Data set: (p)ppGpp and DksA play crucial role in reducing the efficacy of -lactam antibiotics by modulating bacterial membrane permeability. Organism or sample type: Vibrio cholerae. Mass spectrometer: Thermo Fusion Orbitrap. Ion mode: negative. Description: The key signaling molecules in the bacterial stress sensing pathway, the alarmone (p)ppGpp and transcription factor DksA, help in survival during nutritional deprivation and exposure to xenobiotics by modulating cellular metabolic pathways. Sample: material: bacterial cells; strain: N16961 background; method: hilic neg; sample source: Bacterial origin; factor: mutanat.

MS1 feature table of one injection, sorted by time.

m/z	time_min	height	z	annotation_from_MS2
601.153	4.90	6.1e5	1	C20H26ClN10O10-
356.017	4.90	1.4e5	1
380.062	4.90	1.0e5	1	C10H15N5O9P-
391.994	4.90	9.7e4	1
187.072	4.90	7.9e4	-	C7H11N2O4-
366.046	4.90	7.4e4	1
121.029	4.96	7.1e4	-
344.183	4.99	1.3e5	1	C15H26N3O6-
267.074	5.14	1.9e5	-
279.039	5.14	1.3e5	-
215.067	5.14	1.3e5	-	C8H11N2O5-
141.056	5.14	8.8e4	-
303.050	5.14	8.0e4	-
97.066	5.14	7.5e4	-
274.093	5.14	7.2e4	-
110.899	5.17	1.9e5	-
185.046	5.17	1.9e5	1	C8H9O5-
257.819	5.17	6.2e4	-
148.044	5.23	3.1e5	1
158.989	5.31	7.2e4	-
261.055	5.34	2.2e5	1	C9H13N2O5S-
92.928	5.34	1.1e5	-
358.199	5.37	9.3e4	1	C16H28N3O6-
115.004	5.40	1.8e6	1
217.048	5.40	1.5e5	1
71.014	5.40	1.4e5	-
231.015	5.40	1.2e5	-	C8H7O8-
188.936	5.40	9.9e4	-
116.072	5.46	8.0e5	1
276.989	5.46	1.1e5	-
215.033	5.49	1.1e6	1
237.062	5.49	3.4e5	1	C8H13O8-
279.039	5.49	3.0e5	1
267.074	5.49	2.3e5	-
303.050	5.49	8.8e4	1	C10H12ClN4O5-
220.971	5.49	8.4e4	-
274.093	5.49	7.8e4	-
94.925	5.49	7.6e4	-
332.697	5.49	7.5e4	-
164.839	5.49	6.6e4	-
160.842	5.52	4.0e5	-
162.839	5.52	3.9e5	-
179.056	5.52	2.8e5	1
164.836	5.52	1.3e5	-
180.067	5.55	4.7e5	1
201.026	5.55	8.4e4	1
121.029	5.55	7.3e4	-
197.808	5.58	2.9e5	1
147.030	5.58	2.7e5	1	C5H7O5-
195.811	5.58	2.2e5	1
344.183	5.58	7.2e4	1
245.043	5.61	1.4e6	1	C6H14O8P-
114.056	5.61	3.0e5	1
217.003	5.61	2.1e5	1
318.976	5.61	6.5e4	-
174.041	5.67	5.3e5	1
267.074	5.67	1.6e5	-
162.842	5.67	8.5e4	-
164.839	5.67	8.2e4	-
188.056	5.67	6.2e4	-
145.014	5.70	6.6e4	-	C5H5O5-
127.001	5.76	1.2e5	1
142.975	5.79	3.0e5	-
261.055	5.79	6.6e4	-	C9H13N2O5S-
132.946	5.82	6.8e4	-
276.989	5.85	7.0e4	-
147.030	5.90	2.7e5	1	C5H7O5-
174.041	5.90	2.5e5	-
403.556	5.90	1.1e5	-
159.077	5.90	8.7e4	-	C6H11N2O3-
129.019	5.90	8.6e4	-
257.078	5.90	8.5e4	-	C10H13N2O6-
382.551	5.93	1.7e5	2
304.992	5.96	1.1e5	-
133.014	5.99	2.1e7	1	C4H5O5-
115.004	5.99	2.5e6	1
331.055	5.99	7.8e5	1
369.011	5.99	2.7e5	1
71.014	5.99	2.2e5	1
338.544	5.99	2.0e5	2
315.081	5.99	1.6e5	1
318.023	5.99	1.2e5	-	C7H13NO11P-
678.096	5.99	1.1e5	1
353.037	5.99	1.1e5	-
308.992	5.99	1.0e5	-
374.063	5.99	8.6e4	-
554.020	5.99	8.4e4	-
516.064	5.99	7.5e4	-
219.979	5.99	6.5e4	-
88.040	6.02	5.2e5	1
606.075	6.02	5.0e5	1
558.065	6.02	4.2e5	1	C15H22N5O14P2-
245.114	6.02	1.8e5	1
306.077	6.02	1.7e5	1
717.295	6.02	1.0e5	1
184.002	6.02	9.3e4	-
358.144	6.02	8.7e4	2
244.023	6.02	7.3e4	-
246.062	6.05	9.3e4	-
646.258	6.05	8.0e4	1
146.046	6.08	1.9e7	1	C5H8NO4-
128.035	6.08	2.1e6	1
102.056	6.08	9.5e5	1
488.162	6.08	6.0e5	1
281.969	6.08	1.9e5	-
213.017	6.08	1.8e5	-	C5H10O7P-
247.094	6.08	1.8e5	1	C9H15N2O6-
318.060	6.08	1.7e5	-	C8H17NO10P-
316.044	6.08	8.3e4	-
173.057	6.08	7.2e4	-
226.996	6.08	6.7e4	-
257.007	6.08	6.2e4	-
147.043	6.08	6.2e4	-
96.960	6.11	8.9e5	-
439.076	6.11	5.0e5	1
168.991	6.11	3.9e5	1	C3H6O6P-
438.584	6.11	2.3e5	2
132.030	6.11	2.0e5	-	C4H7NO4 [M-H]-
326.979	6.11	1.7e5	-
98.025	6.11	1.5e5	1
565.048	6.11	1.5e5	1
118.051	6.11	1.4e5	-
475.131	6.11	1.0e5	1
268.974	6.11	9.7e4	-
266.958	6.11	7.2e4	-
194.927	6.11	6.7e4	-
376.065	6.11	6.4e4	-
341.109	6.14	9.9e5	1
401.130	6.14	7.7e5	1
511.107	6.14	2.2e5	1	C15H28O17P-
377.086	6.14	2.1e5	1
513.123	6.14	1.8e5	1
571.128	6.14	1.7e5	1
338.989	6.14	1.2e5	-	C6H13O12P2-
387.115	6.14	1.1e5	1
362.603	6.14	6.3e4	2
595.664	6.17	5.7e5	2
346.056	6.17	4.9e5	1	C10H13N5O7P-
323.029	6.17	3.7e5	1
233.078	6.17	3.2e5	1
399.010	6.17	2.0e5	1	C8H17O14P2-
401.026	6.17	1.9e5	1
341.005	6.17	1.8e5	1
305.028	6.17	1.3e5	1	C7H14O11P-
275.089	6.17	1.1e5	-
303.012	6.17	1.1e5	1
343.020	6.17	1.0e5	1
459.031	6.17	8.9e4	1
363.034	6.17	7.8e4	1
229.012	6.20	1.9e6	1	C5H10O8P-
171.006	6.20	1.7e6	1
313.044	6.20	5.0e5	1
535.085	6.20	1.4e5	2
482.102	6.20	7.1e4	-
300.049	6.23	5.3e5	1
347.040	6.23	1.6e5	1	Inosine-5'-monophosphate, C10H13N4O8P [M-H]-
524.626	6.23	1.6e5	2
138.980	6.23	1.5e5	-	C2H4O5P-
74.025	6.23	1.3e5	-
191.020	6.26	1.1e6	1	Citric acid, C6H8O7 [M-H]-
145.062	6.26	2.4e5	-	Glutamine, C5H10N2O3 [M-H]-
111.009	6.26	9.3e4	1
358.055	6.26	6.5e4	-
322.045	6.29	2.8e5	1
154.975	6.29	2.7e5	1
326.989	6.29	2.2e5	1	C5H13O12P2-
489.042	6.29	1.1e5	1
429.021	6.29	6.8e4	1
431.036	6.29	6.6e4	-
259.023	6.32	3.5e6	1
362.051	6.32	1.6e5	1
289.033	6.32	1.5e5	1	C7H14O10P-
519.052	6.32	1.3e5	1
131.046	6.32	1.1e5	-
104.035	6.32	9.3e4	-
268.983	6.32	8.8e4	-
266.968	6.32	7.4e4	-
96.969	6.35	3.2e6	-	H2O4P-
357.000	6.35	8.4e5	1	C6H15O13P2-
194.947	6.35	8.4e5	-
78.959	6.35	5.8e5	-
176.936	6.35	4.5e5	-
305.069	6.35	2.3e5	2
611.145	6.35	2.1e5	1
292.924	6.35	2.0e5	-
394.955	6.35	8.0e4	1
454.976	6.35	7.6e4	-
196.895	6.35	7.1e4	-
492.932	6.35	6.9e4	-
428.856	6.35	6.3e4	-
214.049	6.38	3.4e6	1	C5H13NO6P-
312.026	6.38	3.6e5	1	C5H16NO10P2-
232.902	6.38	1.4e5	-
474.079	6.38	9.1e4	-	C11H26NO15P2-
349.982	6.38	8.0e4	-
460.205	6.43	2.9e5	1	C18H30N5O9-
389.168	6.46	2.7e5	1	C15H25N4O8-
330.880	6.46	1.2e5	-
425.081	6.46	8.5e4	1
368.835	6.46	6.3e4	-
318.131	6.49	1.1e5	1	C12H20N3O7-
121.029	6.49	7.3e4	-
170.902	6.52	8.2e4	-
250.133	6.55	1.3e5	1
154.062	6.58	1.7e5	1	C6H8N3O2-
98.967	6.64	6.4e4	-
563.183	6.67	7.2e4	1
132.946	6.76	1.3e5	-
108.902	6.76	1.2e5	-
98.967	6.76	9.6e4	-
134.894	6.76	7.1e4	-
110.899	6.76	7.0e4	-
116.972	6.79	7.0e4	-
235.076	6.82	8.6e4	1	C8H15N2O4S-
231.135	6.85	8.6e4	-	C10H19N2O4-
155.002	6.88	7.1e4	-
665.215	6.91	1.2e5	1
189.088	6.91	8.6e4	-	C7H13N2O4-
158.970	7.03	6.8e4	-
252.893	7.03	6.3e4	-
294.903	7.06	3.4e5	1
394.878	7.06	7.4e4	-
156.991	7.08	2.5e7	1
142.975	7.08	2.9e6	1
352.945	7.08	1.6e6	1
254.968	7.08	1.2e6	1
310.935	7.08	7.0e5	1
450.922	7.08	5.7e5	-
408.911	7.08	5.1e5	1
338.929	7.08	3.5e5	-
392.880	7.08	2.7e5	-
506.888	7.08	2.6e5	1
132.946	7.08	2.2e5	-
240.952	7.08	1.9e5	-
490.857	7.08	1.5e5	-
548.899	7.08	1.5e5	-
588.834	7.08	1.5e5	1
296.919	7.08	1.4e5	-
394.896	7.08	1.2e5	-
686.812	7.08	1.2e5	-
128.959	7.08	1.1e5	-
134.943	7.08	7.0e4	-
492.873	7.08	6.6e4	-
336.971	7.11	5.4e5	-
322.955	7.11	1.0e5	-
320.997	7.14	1.4e6	1
238.994	7.14	9.2e5	-
278.987	7.14	4.3e5	-
306.981	7.14	2.6e5	-
294.961	7.14	2.4e5	-
224.978	7.14	9.7e4	-
119.017	7.14	8.5e4	-
338.969	7.14	8.0e4	-
179.038	7.14	7.8e4	-
141.016	7.17	6.1e7	1
127.001	7.17	6.4e6	-
403.000	7.17	9.3e5	-
360.990	7.17	3.4e5	-
442.993	7.17	2.2e5	-
590.968	7.17	1.8e5	-
470.988	7.17	1.7e5	-
508.965	7.17	1.6e5	-
672.971	7.17	1.4e5	-
524.996	7.17	1.3e5	-
552.991	7.17	1.1e5	-
178.973	7.17	6.4e4	-
141.032	7.20	2.7e6	-
141.001	7.20	2.5e6	-
141.034	7.20	2.4e6	-
141.000	7.20	2.3e6	-
141.036	7.20	2.1e6	-
140.998	7.20	2.0e6	-
140.996	7.20	1.9e6	-
141.037	7.20	1.9e6	-
140.994	7.20	1.8e6	-
140.992	7.20	1.6e6	-
141.041	7.20	1.6e6	-
141.047	7.20	1.3e6	-
141.048	7.20	1.2e6	-
140.985	7.20	1.2e6	-
140.983	7.20	1.2e6	-
140.974	7.20	9.4e5	-
140.965	7.20	7.5e5	-
141.085	7.20	5.7e5	-
141.098	7.20	4.9e5	-
140.932	7.20	4.7e5	-
116.972	7.20	4.6e5	-
140.924	7.20	4.2e5	-
141.115	7.20	4.2e5	-
141.113	7.20	4.1e5	-
140.917	7.20	4.0e5	-
141.118	7.20	3.8e5	-
222.979	7.20	2.6e5	-
112.985	7.20	2.1e5	-
126.982	7.20	1.9e5	-
282.976	7.23	6.9e4	-
358.995	7.26	2.0e5	1
680.958	7.26	9.1e4	-
331.000	7.29	2.7e5	1
276.992	7.29	1.8e5	-
413.003	7.29	1.8e5	-
140.572	7.29	1.1e5	-
605.005	7.29	8.8e4	-
532.983	7.29	8.8e4	-
140.574	7.29	8.3e4	-
450.980	7.29	6.4e4	-
127.001	7.32	7.9e6	1
209.004	7.32	1.3e6	1
124.001	7.32	2.2e5	-
560.978	7.32	2.1e5	1
248.997	7.32	1.9e5	-
118.969	7.32	1.5e5	-
396.972	7.32	1.1e5	-
411.991	7.32	8.7e4	-
141.462	7.32	8.5e4	-
553.988	7.32	6.6e4	-
291.008	7.35	3.4e6	1
362.982	7.35	2.2e5	-
280.979	7.35	1.7e5	-
495.006	7.35	1.6e5	1
627.976	7.35	1.6e5	-
762.962	7.35	1.2e5	1
649.989	7.35	1.2e5	-
594.990	7.35	8.2e4	-
784.975	7.35	7.2e4	-
702.971	7.35	6.5e4	2
373.011	7.38	3.2e6	1
345.016	7.38	2.2e6	1
668.978	7.38	1.9e5	1
478.975	7.38	1.7e5	1
696.989	7.38	1.2e5	-
523.001	7.38	1.2e5	1
955.989	7.38	8.0e4	-
364.979	7.38	7.1e4	-
635.992	7.38	6.4e4	2
455.014	7.41	2.2e6	1
537.017	7.41	1.7e6	1
427.019	7.41	1.3e6	1
143.021	7.41	8.0e5	1
591.025	7.41	3.4e5	1
642.981	7.41	2.1e5	1
862.005	7.41	1.9e5	2
724.984	7.41	1.9e5	1
791.983	7.41	1.6e5	1
444.985	7.41	1.5e5	-
608.990	7.41	1.4e5	1
141.002	7.41	1.4e5	-
440.998	7.41	1.4e5	-
526.988	7.41	1.3e5	-
731.992	7.41	1.1e5	2
141.464	7.41	1.1e5	-
854.997	7.41	7.2e4	-
751.483	7.41	7.2e4	2
574.994	7.44	1.4e6	1
739.000	7.44	1.4e6	1
619.020	7.44	1.1e6	1
509.022	7.44	1.1e6	1
903.006	7.44	1.0e6	1
701.023	7.44	6.7e5	1
985.010	7.44	5.8e5	1
961.049	7.44	3.7e5	1
615.995	7.44	3.5e5	1
780.002	7.44	2.8e5	1
850.024	7.44	2.5e5	1
783.026	7.44	2.4e5	1
768.021	7.44	2.4e5	1
844.964	7.44	2.4e5	1
926.968	7.44	2.4e5	1
809.023	7.44	2.0e5	1
750.981	7.44	1.9e5	1
891.026	7.44	1.7e5	2
932.027	7.44	1.7e5	2
657.499	7.44	1.6e5	-
690.992	7.44	1.6e5	-
944.009	7.44	1.5e5	2
806.988	7.44	1.4e5	1
888.991	7.44	1.4e5	1
914.987	7.44	1.3e5	2
780.504	7.44	1.3e5	2
970.994	7.44	1.2e5	1
586.974	7.44	1.0e5	-
850.526	7.44	9.6e4	-
616.497	7.44	9.1e4	2
813.996	7.44	9.0e4	-
947.033	7.44	8.1e4	-
575.496	7.44	7.8e4	-
996.990	7.44	6.6e4	2
305.023	7.47	3.4e7	1
387.026	7.47	2.8e7	1
223.020	7.47	1.8e7	1
469.029	7.47	1.8e7	1
551.032	7.47	1.2e7	1
633.035	7.47	7.3e6	1
715.039	7.47	4.1e6	1
656.997	7.47	1.6e6	1
797.042	7.47	1.4e6	1
821.003	7.47	1.1e6	1
492.991	7.47	9.8e5	1
879.045	7.47	6.8e5	1
697.999	7.47	4.2e5	1
